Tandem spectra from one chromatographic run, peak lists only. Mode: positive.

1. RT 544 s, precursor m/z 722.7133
722.711 : 100; 59.062 : 9; 521.460 : 5; 607.571 : 4; 451.376 : 3; 589.513 : 3; 646.647 : 2; 563.498 : 2; 477.384 : 2; 535.469 : 2; 522.528 : 2; 449.365 : 1; 705.613 : 1; 435.356 : 1; 463.382 : 1; 493.431 : 1; 704.715 : 1; 264.268 : 1; 664.652 : 1; 581.542 : 1; 369.349 : 1; 607.546 : 1

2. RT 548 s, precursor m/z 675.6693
640.628 : 100; 360.352 : 42; 675.666 : 17; 658.641 : 3

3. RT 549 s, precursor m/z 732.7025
732.698 : 100; 88.113 : 13; 184.073 : 4; 697.611 : 2; 370.357 : 2; 411.364 : 1; 547.332 : 1; 435.382 : 1; 369.352 : 1; 715.608 : 1; 730.351 : 1; 715.527 : 1; 337.273 : 1; 696.569 : 1; 371.358 : 1; 640.616 : 1

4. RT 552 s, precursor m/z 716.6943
716.694 : 100; 59.063 : 29; 714.398 : 1

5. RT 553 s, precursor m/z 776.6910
640.629 : 100; 577.522 : 49; 575.493 : 20; 88.114 : 17; 503.374 : 17; 716.572 : 17; 680.621 : 15; 360.355 : 14; 759.628 : 12; 369.356 : 12; 675.656 : 11; 759.711 : 10; 758.560 : 9; 671.582 : 8; 741.624 : 7; 177.120 : 7; 102.097 : 6; 478.393 : 5; 477.395 : 5; 523.463 : 5; 675.687 : 5; 523.483 : 5

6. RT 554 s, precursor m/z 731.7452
74.097 : 100; 184.072 : 67; 671.575 : 32; 619.506 : 23; 713.604 : 19; 640.635 : 16; 475.454 : 14; 303.260 : 12; 671.603 : 9; 339.287 : 9; 629.528 : 7; 369.356 : 7; 618.526 : 6; 102.124 : 5; 713.688 : 5; 713.724 : 5; 385.338 : 5; 340.314 : 4

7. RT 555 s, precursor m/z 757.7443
757.744 : 100; 697.593 : 43; 100.113 : 21; 338.247 : 13; 337.243 : 12; 184.072 : 4; 361.282 : 3; 696.587 : 3; 669.553 : 3; 370.353 : 2; 397.284 : 2; 417.319 : 2; 740.550 : 2; 699.491 : 1; 389.263 : 1; 740.522 : 1; 637.540 : 1; 739.719 : 1

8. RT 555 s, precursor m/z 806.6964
806.686 : 100; 575.505 : 22; 495.442 : 20; 603.538 : 19; 577.519 : 17; 702.606 : 14; 549.487 : 7; 789.665 : 7; 184.073 : 6; 88.114 : 5; 521.458 : 4; 771.653 : 3; 743.460 : 2; 343.261 : 2; 561.453 : 2; 533.425 : 2; 547.483 : 2; 519.448 : 2; 623.500 : 2; 414.274 : 1; 721.476 : 1; 547.458 : 1

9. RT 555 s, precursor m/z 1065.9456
391.286 : 100; 640.629 : 76; 1065.945 : 39; 675.658 : 31; 1048.863 : 25; 1048.898 : 17; 149.021 : 10; 282.278 : 10; 310.306 : 7; 669.621 : 6; 279.154 : 5; 167.027 : 4; 895.746 : 4; 698.507 : 3; 360.352 : 3; 408.305 : 3; 279.170 : 3; 184.074 : 3; 641.579 : 2; 261.154 : 2

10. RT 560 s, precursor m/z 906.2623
906.259 : 100; 429.090 : 19; 355.071 : 13; 341.019 : 5; 281.052 : 4; 221.083 : 4; 415.039 : 1; 503.106 : 1; 295.100 : 1; 870.775 : 1; 207.031 : 1; 266.999 : 1; 889.218 : 1; 147.066 : 1; 400.994 : 1; 889.256 : 1; 369.108 : 1

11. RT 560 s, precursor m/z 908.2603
908.255 : 100; 597.488 : 18; 599.507 : 17; 891.715 : 7; 431.088 : 7; 355.072 : 6; 429.091 : 6; 430.094 : 4; 891.232 : 4; 357.068 : 3; 341.017 : 3; 343.017 : 2; 281.050 : 2; 221.084 : 2; 356.073 : 2; 873.688 : 2; 613.485 : 2; 813.338 : 2; 601.530 : 1; 503.111 : 1; 342.014 : 1; 611.478 : 1

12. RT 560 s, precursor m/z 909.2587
909.257 : 100; 599.502 : 22; 597.484 : 19; 600.507 : 18; 598.492 : 18; 892.698 : 9; 430.088 : 6; 429.089 : 5; 432.084 : 5; 355.069 : 4; 431.085 : 4; 891.700 : 3; 892.676 : 3; 281.052 : 2; 357.068 : 2; 874.707 : 2; 358.058 : 2; 892.228 : 2; 343.014 : 2; 342.016 : 2; 341.011 : 2; 612.475 : 2

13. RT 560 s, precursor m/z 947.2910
947.283 : 100; 880.502 : 6; 59.063 : 4; 887.590 : 1; 862.606 : 1; 902.703 : 1; 88.111 : 1; 869.713 : 1

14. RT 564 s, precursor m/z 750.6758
750.673 : 100; 88.113 : 22; 477.395 : 4; 453.393 : 3; 575.501 : 3; 549.483 : 2; 451.380 : 1; 479.410 : 1; 491.412 : 1; 535.471 : 1; 561.486 : 1; 493.425 : 1; 563.498 : 1; 522.527 : 1; 521.459 : 1; 505.420 : 1; 465.388 : 1

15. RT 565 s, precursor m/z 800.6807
800.675 : 100; 782.737 : 49; 502.498 : 10; 264.268 : 9; 718.606 : 5; 599.498 : 5; 783.652 : 5; 479.415 : 3; 184.071 : 3; 561.484 : 3; 392.285 : 3; 236.237 : 2; 520.523 : 2; 549.489 : 2; 559.482 : 2; 503.402 : 2; 391.280 : 2; 505.442 : 2; 599.526 : 2; 501.381 : 2; 393.288 : 2; 589.529 : 1

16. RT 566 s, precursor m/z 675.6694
640.628 : 100; 360.352 : 15; 675.669 : 12; 658.642 : 2

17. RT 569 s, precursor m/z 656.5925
369.353 : 100; 656.593 : 46; 591.376 : 20; 439.378 : 16; 309.046 : 15; 639.568 : 11; 621.425 : 8; 639.434 : 6; 549.293 : 5; 271.225 : 4; 579.337 : 4; 281.014 : 4; 411.344 : 3; 467.411 : 3; 383.322 : 3; 147.118 : 2; 495.444 : 2; 337.084 : 2

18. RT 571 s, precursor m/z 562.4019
562.398 : 100; 88.113 : 37; 102.130 : 6; 359.169 : 5; 475.259 : 3

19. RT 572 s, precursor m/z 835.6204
835.629 : 100; 576.505 : 29; 88.113 : 24; 550.494 : 15; 604.539 : 15; 548.474 : 11; 575.504 : 8; 549.483 : 7; 578.528 : 7; 522.460 : 6; 715.463 : 6; 603.529 : 4; 521.463 : 4; 547.483 : 4; 818.668 : 4; 776.586 : 3; 577.512 : 3; 89.116 : 3; 652.604 : 3; 524.469 : 3; 562.454 : 2; 818.694 : 2

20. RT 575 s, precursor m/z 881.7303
881.735 : 100; 796.655 : 23; 59.063 : 4; 845.674 : 3; 864.693 : 2; 821.572 : 2; 821.673 : 2; 823.664 : 1; 837.651 : 1; 579.535 : 1; 580.524 : 1; 575.512 : 1; 577.517 : 1; 791.522 : 1; 587.489 : 1; 823.634 : 1; 603.503 : 1; 587.518 : 1; 878.939 : 1; 864.655 : 1

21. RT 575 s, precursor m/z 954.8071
954.796 : 100; 872.683 : 21; 869.665 : 10; 796.654 : 8; 847.557 : 5; 937.752 : 4; 919.790 : 4; 872.732 : 4; 896.698 : 4; 655.507 : 4; 88.112 : 3; 657.549 : 3; 896.678 : 3; 869.713 : 3; 623.302 : 2; 795.669 : 2; 847.532 : 2; 184.075 : 2; 937.693 : 1; 937.793 : 1; 907.637 : 1; 877.580 : 1

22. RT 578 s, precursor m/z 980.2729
980.274 : 100; 963.725 : 28; 429.092 : 10; 503.107 : 9; 355.074 : 6; 281.052 : 6; 341.020 : 4; 221.081 : 3; 963.248 : 3; 655.500 : 3; 295.101 : 2; 895.657 : 2; 415.032 : 2; 898.680 : 2; 822.666 : 2; 347.253 : 1; 898.717 : 1; 963.300 : 1; 326.958 : 1; 369.125 : 1; 962.807 : 1; 291.231 : 1

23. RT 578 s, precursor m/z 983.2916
983.280 : 100; 898.693 : 10; 431.089 : 6; 822.691 : 5; 429.097 : 5; 898.721 : 5; 966.755 : 4; 897.712 : 3; 221.087 : 3; 965.723 : 3; 356.074 : 3; 430.077 : 3; 283.044 : 3; 341.026 : 3; 506.110 : 3; 505.118 : 3; 503.113 : 3; 965.758 : 2; 372.109 : 2; 432.087 : 2; 281.053 : 2; 282.050 : 2

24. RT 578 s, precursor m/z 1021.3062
1021.310 : 100; 59.066 : 5; 743.429 : 2

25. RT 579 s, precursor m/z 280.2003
280.204 : 100; 238.156 : 74; 98.977 : 72; 150.026 : 56; 202.049 : 47; 196.106 : 37; 149.026 : 36; 160.037 : 33; 159.033 : 31; 197.138 : 26; 220.058 : 22; 160.001 : 20; 99.981 : 19; 219.058 : 16; 196.144 : 15; 137.032 : 15; 84.082 : 14; 263.150 : 13; 158.999 : 13; 169.091 : 13; 221.138 : 11; 220.091 : 11

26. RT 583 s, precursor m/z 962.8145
962.809 : 100; 651.532 : 19; 88.113 : 10; 653.549 : 5; 945.748 : 4; 573.486 : 3; 601.516 : 2; 927.769 : 2; 945.783 : 2; 663.500 : 1; 649.524 : 1; 927.807 : 1; 625.518 : 1

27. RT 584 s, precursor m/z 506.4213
116.145 : 100; 506.427 : 28; 88.113 : 19; 74.098 : 2

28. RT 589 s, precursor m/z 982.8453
982.838 : 100; 900.705 : 81; 924.717 : 13; 897.689 : 13; 965.740 : 9; 88.114 : 8; 824.683 : 3

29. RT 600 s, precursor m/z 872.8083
855.736 : 100; 575.497 : 81; 599.497 : 71; 577.511 : 70; 576.508 : 67; 574.493 : 66; 598.493 : 56; 573.486 : 39; 601.511 : 36; 600.508 : 28; 572.478 : 17; 837.726 : 16; 597.489 : 16; 603.529 : 8; 261.222 : 7; 602.524 : 6; 262.226 : 6; 571.473 : 6; 263.236 : 4; 869.973 : 4; 313.273 : 3; 627.531 : 3

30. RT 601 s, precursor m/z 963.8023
963.806 : 100; 946.662 : 8; 946.755 : 6; 878.722 : 6; 903.729 : 5; 799.682 : 5; 946.879 : 3; 291.231 : 2; 59.063 : 2; 878.684 : 2; 549.486 : 2; 878.762 : 1; 945.838 : 1; 521.450 : 1; 655.496 : 1; 903.672 : 1; 600.507 : 1; 88.111 : 1; 523.468 : 1; 655.512 : 1; 601.494 : 1; 876.688 : 1

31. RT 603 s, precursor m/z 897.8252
880.746 : 100; 600.505 : 81; 602.521 : 76; 598.491 : 67; 599.503 : 53; 601.519 : 48; 597.488 : 42; 862.736 : 15; 576.507 : 11; 624.507 : 10; 626.523 : 10; 574.490 : 8; 261.222 : 7; 575.504 : 6; 339.290 : 5; 337.274 : 5; 604.537 : 5; 573.487 : 5; 623.504 : 4; 894.903 : 4; 625.518 : 4; 548.476 : 4

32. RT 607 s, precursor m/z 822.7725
549.479 : 100; 548.476 : 84; 577.510 : 76; 524.476 : 69; 525.479 : 66; 576.506 : 52; 523.467 : 51; 551.493 : 33; 522.459 : 28; 579.528 : 25; 550.492 : 25; 547.470 : 24; 578.522 : 17; 575.505 : 14; 521.455 : 11; 805.715 : 8; 605.544 : 6; 553.506 : 6; 552.507 : 5; 604.537 : 4; 263.236 : 3; 313.273 : 3

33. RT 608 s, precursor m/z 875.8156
576.502 : 100; 577.511 : 99; 578.513 : 74; 575.495 : 73; 603.527 : 67; 858.752 : 60; 602.519 : 59; 604.529 : 59; 601.512 : 36; 574.490 : 36; 600.507 : 13; 573.486 : 8; 840.745 : 7; 872.982 : 3; 264.241 : 3; 263.237 : 2; 599.505 : 2

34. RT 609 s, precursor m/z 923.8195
602.523 : 100; 906.763 : 85; 601.520 : 66; 626.523 : 59; 624.508 : 42; 650.523 : 39; 576.508 : 37; 625.520 : 30; 575.504 : 23; 623.505 : 21; 649.520 : 16; 339.291 : 10; 287.239 : 9; 337.275 : 9; 604.538 : 8; 888.753 : 8; 600.507 : 8; 313.259 : 7; 269.228 : 6; 203.180 : 6; 340.294 : 5; 288.241 : 5

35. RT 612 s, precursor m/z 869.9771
553.515 : 100; 265.276 : 69; 589.604 : 69; 579.529 : 51; 572.466 : 51; 588.583 : 34; 547.451 : 33; 547.484 : 33; 88.112 : 30; 184.067 : 19; 574.515 : 17

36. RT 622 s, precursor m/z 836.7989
563.502 : 100; 537.486 : 88; 577.517 : 68; 549.486 : 19; 591.531 : 12; 551.501 : 12; 565.517 : 9; 819.745 : 3

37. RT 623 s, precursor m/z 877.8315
578.515 : 100; 577.510 : 91; 603.525 : 90; 604.528 : 82; 579.524 : 78; 580.528 : 61; 576.506 : 50; 602.522 : 46; 860.767 : 30; 575.501 : 13; 601.518 : 9; 605.539 : 7; 606.544 : 7; 842.754 : 5; 264.238 : 3; 874.989 : 3; 265.249 : 3; 263.236 : 2

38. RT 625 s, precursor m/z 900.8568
601.516 : 100; 603.531 : 85; 883.771 : 80; 599.501 : 51; 627.532 : 50; 577.517 : 44; 605.546 : 21; 575.503 : 19; 865.764 : 16; 339.290 : 10; 263.238 : 8; 289.253 : 7; 897.924 : 6; 265.253 : 5; 629.550 : 4; 337.274 : 3; 573.487 : 3; 245.227 : 3; 313.274 : 2; 261.222 : 2; 271.243 : 2; 341.306 : 2

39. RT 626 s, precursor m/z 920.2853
615.896 : 100; 614.893 : 78; 613.888 : 27; 616.903 : 5

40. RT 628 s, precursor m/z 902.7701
603.529 : 100; 885.783 : 78; 578.524 : 76; 579.527 : 75; 602.524 : 74; 605.544 : 67; 629.544 : 61; 604.540 : 52; 601.516 : 52; 628.539 : 47; 577.519 : 32; 600.507 : 26; 607.559 : 25; 606.555 : 21; 552.508 : 16; 867.770 : 16; 553.512 : 13; 627.532 : 12; 340.294 : 8; 339.290 : 7; 599.505 : 7; 576.508 : 6

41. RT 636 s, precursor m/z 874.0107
576.507 : 100; 600.506 : 64; 575.505 : 57; 856.742 : 38; 602.526 : 36; 599.501 : 33; 574.585 : 33; 591.526 : 24; 578.526 : 24; 574.491 : 20; 601.517 : 16; 603.529 : 15; 369.349 : 13; 577.511 : 13; 573.496 : 13; 573.469 : 10; 856.838 : 10; 838.744 : 9; 576.589 : 7; 552.514 : 5; 600.604 : 4; 263.236 : 4

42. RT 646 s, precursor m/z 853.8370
580.538 : 100; 552.507 : 59; 579.534 : 49; 551.503 : 32; 608.568 : 2

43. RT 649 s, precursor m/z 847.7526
847.760 : 100; 574.489 : 16; 760.581 : 14; 550.487 : 12; 576.504 : 11; 549.488 : 10; 602.524 : 9; 547.472 : 9; 575.509 : 8; 830.710 : 3; 573.485 : 3; 576.541 : 2; 548.487 : 2; 548.469 : 2; 601.507 : 2; 552.481 : 2; 601.537 : 1; 591.615 : 1; 591.643 : 1; 184.081 : 1

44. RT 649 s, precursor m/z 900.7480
601.520 : 100; 603.532 : 60; 883.774 : 20; 577.518 : 12; 599.505 : 11; 627.525 : 8; 865.759 : 7; 883.814 : 6; 575.503 : 4; 579.531 : 3; 339.290 : 3; 600.511 : 3; 602.519 : 2

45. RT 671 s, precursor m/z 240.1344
240.136 : 100; 127.086 : 66; 85.041 : 40; 180.979 : 22; 198.089 : 12; 149.024 : 12; 84.082 : 8; 180.069 : 6; 198.157 : 6; 198.121 : 6; 223.112 : 5; 181.055 : 4; 195.127 : 4; 156.075 : 4; 88.115 : 3; 114.030 : 3; 139.088 : 2; 139.123 : 2; 181.130 : 2; 180.109 : 2; 153.103 : 2; 223.133 : 2

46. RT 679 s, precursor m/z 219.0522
98.976 : 100; 159.033 : 31; 158.996 : 18; 200.926 : 11; 54.988 : 7; 203.143 : 5; 219.054 : 4; 99.979 : 3; 116.990 : 2

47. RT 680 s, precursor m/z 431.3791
431.378 : 100; 166.093 : 12; 165.090 : 9; 88.114 : 6; 167.096 : 4; 102.127 : 3; 192.112 : 3; 164.115 : 2; 89.116 : 2; 413.360 : 2; 180.115 : 2; 348.222 : 2; 175.111 : 2; 178.095 : 1; 205.133 : 1; 177.089 : 1; 163.109 : 1; 403.344 : 1; 193.111 : 1; 206.120 : 1; 191.107 : 1; 221.142 : 1

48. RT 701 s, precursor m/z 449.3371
449.340 : 100; 59.063 : 46; 88.112 : 2; 431.099 : 2; 102.128 : 2; 366.217 : 2; 366.248 : 2; 366.192 : 1; 362.265 : 1; 414.300 : 1; 306.227 : 1; 323.215 : 1

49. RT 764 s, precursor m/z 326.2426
88.113 : 100; 326.245 : 83; 309.230 : 14; 265.991 : 8; 265.955 : 7; 89.117 : 6; 239.151 : 6; 309.165 : 5; 284.198 : 5; 102.129 : 4; 107.968 : 4; 266.147 : 4; 284.165 : 4; 242.188 : 4; 171.114 : 3; 84.081 : 3; 183.110 : 3; 225.120 : 3; 225.157 : 3; 267.136 : 3; 238.156 : 2; 127.085 : 2

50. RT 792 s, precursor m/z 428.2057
102.129 : 100; 88.113 : 81; 367.897 : 7; 356.880 : 5; 367.957 : 5; 343.135 : 5; 238.977 : 5; 323.948 : 4; 128.952 : 3; 271.157 : 3; 60.084 : 3; 367.936 : 3; 338.859 : 3; 116.145 : 2; 185.114 : 2

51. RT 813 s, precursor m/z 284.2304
88.113 : 100; 284.232 : 65; 199.181 : 14; 201.160 : 11; 267.145 : 8; 225.122 : 7; 242.149 : 6; 239.147 : 5; 143.156 : 5; 197.129 : 5; 84.082 : 5; 266.186 : 4; 183.114 : 4; 199.145 : 4; 224.024 : 3; 127.086 : 3; 159.148 : 3; 102.127 : 3; 224.038 : 3; 183.147 : 3; 182.092 : 3; 140.108 : 3

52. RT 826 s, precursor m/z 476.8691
459.278 : 100; 414.826 : 79; 440.879 : 76; 398.841 : 72; 416.988 : 42; 348.007 : 39; 128.956 : 35; 59.060 : 8

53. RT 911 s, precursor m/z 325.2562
88.113 : 100; 325.260 : 68; 238.153 : 15; 242.183 : 12; 223.107 : 11; 264.987 : 6; 266.184 : 6; 84.083 : 5; 283.165 : 5; 224.111 : 4; 181.059 : 4; 196.141 : 4; 224.134 : 4; 283.182 : 4; 208.172 : 4; 139.015 : 4; 241.135 : 4; 220.972 : 3; 182.129 : 3; 199.078 : 3; 222.973 : 3; 116.142 : 3

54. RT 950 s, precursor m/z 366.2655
279.094 : 100; 88.113 : 63; 366.263 : 19; 201.046 : 11; 223.108 : 3; 331.257 : 3

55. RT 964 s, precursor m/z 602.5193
602.518 : 100; 88.113 : 44; 525.213 : 3; 417.269 : 1; 542.881 : 1; 537.255 : 1

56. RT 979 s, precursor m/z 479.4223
88.113 : 100; 89.116 : 24

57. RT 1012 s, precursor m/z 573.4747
59.063 : 100; 513.213 : 31; 513.182 : 19; 412.360 : 15; 538.326 : 12; 415.266 : 11; 253.989 : 10; 556.432 : 10; 538.491 : 10; 522.293 : 7; 453.166 : 7; 252.985 : 5; 88.114 : 4

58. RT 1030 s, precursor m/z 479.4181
88.113 : 100; 89.117 : 22

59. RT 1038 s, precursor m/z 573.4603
573.463 : 100; 59.063 : 21; 513.228 : 5; 455.221 : 5; 513.186 : 2; 490.267 : 2; 412.349 : 2; 182.163 : 2; 384.316 : 2; 556.424 : 1; 453.229 : 1; 413.269 : 1; 356.292 : 1; 88.114 : 1

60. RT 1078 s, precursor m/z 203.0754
82.999 : 100; 101.009 : 81; 143.056 : 80; 143.019 : 31; 161.086 : 23; 128.953 : 13; 173.108 : 11; 101.952 : 11; 111.002 : 6; 70.065 : 5; 143.035 : 5; 162.003 : 5; 102.953 : 4; 60.048 : 3; 119.018 : 3; 102.092 : 2

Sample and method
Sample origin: Homo sapiens
Study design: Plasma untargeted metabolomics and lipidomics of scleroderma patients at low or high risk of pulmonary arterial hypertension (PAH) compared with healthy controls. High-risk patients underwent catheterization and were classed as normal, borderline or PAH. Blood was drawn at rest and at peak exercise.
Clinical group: scleroderma, low risk of PAH
Material: plasma
Treatment: rest
Method: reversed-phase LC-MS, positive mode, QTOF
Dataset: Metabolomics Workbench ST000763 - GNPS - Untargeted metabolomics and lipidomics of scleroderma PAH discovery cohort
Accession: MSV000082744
